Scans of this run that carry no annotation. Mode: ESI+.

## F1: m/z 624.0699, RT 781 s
622.0643 100
540.0361 12
478.0166 6
558.0485 5
476.0213 4
393.9910 4
456.0121 4
624.0685 3
413.9988 3
415.9959 3
331.9736 2
541.0383 2

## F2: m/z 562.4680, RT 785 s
526.4895 100
470.4235 59
508.4778 55
527.4966 34
509.4778 27
471.4267 23
562.4672 18
528.4972 14
414.3579 9
452.4113 7
559.4064 5
400.3418 5
544.4515 5
416.3735 5
210.2104 4
413.3712 4
527.4310 4
265.2720 4
510.4911 3
560.4411 3
169.1738 3
548.5748 3

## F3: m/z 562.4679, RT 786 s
526.4910 100
508.4767 88
470.4229 82
527.4944 38
559.5461 29
509.4805 26
562.4690 15
471.4270 15
559.4412 12
528.5003 12
470.4701 10
560.5504 10
415.3567 9
414.3625 8
510.4877 8
264.2761 7
397.3420 7
200.1208 7
472.4371 7
452.4144 6
385.3680 6
414.8787 6

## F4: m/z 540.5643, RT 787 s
264.2810 100
282.2922 62
300.3075 41
268.3155 27
283.2978 27
265.2865 26
299.3216 15
284.3067 12
252.2795 12
253.2874 11
281.3131 11
256.2737 11
93.0740 9
368.3131 8
205.9926 8
286.1790 8
303.1220 8
256.0873 8
471.2184 7
521.5748 7
272.2657 7
282.3454 7

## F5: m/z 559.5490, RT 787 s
559.5468 100
526.4927 26
508.4770 25
470.4237 23
527.4897 18
557.8268 9
148.8457 8
418.3193 8
283.3010 6
389.2684 6
280.2730 6
263.2689 6
508.5272 6
265.2788 6
284.2989 5
188.0480 5
282.2982 5
540.4938 5
522.5889 5
452.4445 5
509.4790 5
512.4639 5

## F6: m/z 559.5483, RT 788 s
559.5475 100
526.4888 5
403.4606 4
299.3312 4
399.2949 3
282.3390 3
283.3318 3
556.5425 3
527.5024 3
282.2722 3
315.1381 3
349.8655 3
535.3270 3
283.7101 3
359.2227 3
414.3536 3
137.1394 3
470.4117 3
508.4762 3
149.1009 3
262.2610 3
457.3127 3

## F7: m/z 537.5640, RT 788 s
282.2950 100
264.2816 40
299.3206 24
283.2978 20
281.3098 17
300.3071 15
265.2866 10
252.2836 8
537.5631 6
535.3563 5
522.5487 5
284.3031 5
268.3175 4
253.2792 4
489.4557 3
324.2616 3
253.3026 3
299.1868 3
102.0828 3
323.2515 3
189.7725 3
272.2791 3

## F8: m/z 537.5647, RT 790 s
282.2948 100
264.2824 46
283.2988 32
299.3211 26
281.3101 17
535.3517 16
537.5599 6
300.3203 5
266.2931 5
298.3245 4
265.2834 4
116.9436 4
135.1216 4
519.5546 4
252.2840 4
522.5642 4
121.1043 4
182.7921 4
264.2284 3
284.3124 3
318.8152 3
463.2535 3

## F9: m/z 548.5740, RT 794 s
264.2850 100
282.2928 23
265.2879 20
252.2842 14
545.4645 11
545.3967 8
256.1943 6
546.5692 6
266.2921 6
289.0163 6
284.3045 6
109.1341 5
152.1095 5
236.2502 5
461.3070 5
518.6606 5
237.2513 5
95.0915 5
478.2516 5
50.9215 5
283.2965 5
163.1413 5

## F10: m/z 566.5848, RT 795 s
264.2847 100
282.2950 22
265.2877 19
252.2834 15
236.2512 8
283.3004 5
266.2902 4
548.5724 3
253.2864 3
284.3115 2

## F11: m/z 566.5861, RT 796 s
264.2852 100
282.2962 19
265.2879 18
252.2843 16
236.2516 11
548.5719 4
283.3001 3
284.3129 3
253.2881 2
237.2562 2

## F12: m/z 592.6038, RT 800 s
262.2701 100
263.2729 31
280.2794 19
250.2674 14
264.2843 12
574.5934 7
281.2860 5
280.3481 5
119.1001 5
224.2485 5
120.1001 4
234.2341 4
312.3500 4
419.8347 4
575.5840 4
122.1038 4
236.2514 4
109.0724 4
556.5767 4
123.1230 4
147.1236 4
263.3240 4

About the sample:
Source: Homo sapiens
Instrument: maXis
Study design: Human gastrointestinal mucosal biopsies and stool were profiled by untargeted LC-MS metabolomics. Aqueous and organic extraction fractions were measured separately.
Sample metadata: material: gastrointestinal mucosal biopsy or stool; method: organic extract, maXis
Study: Human dataset
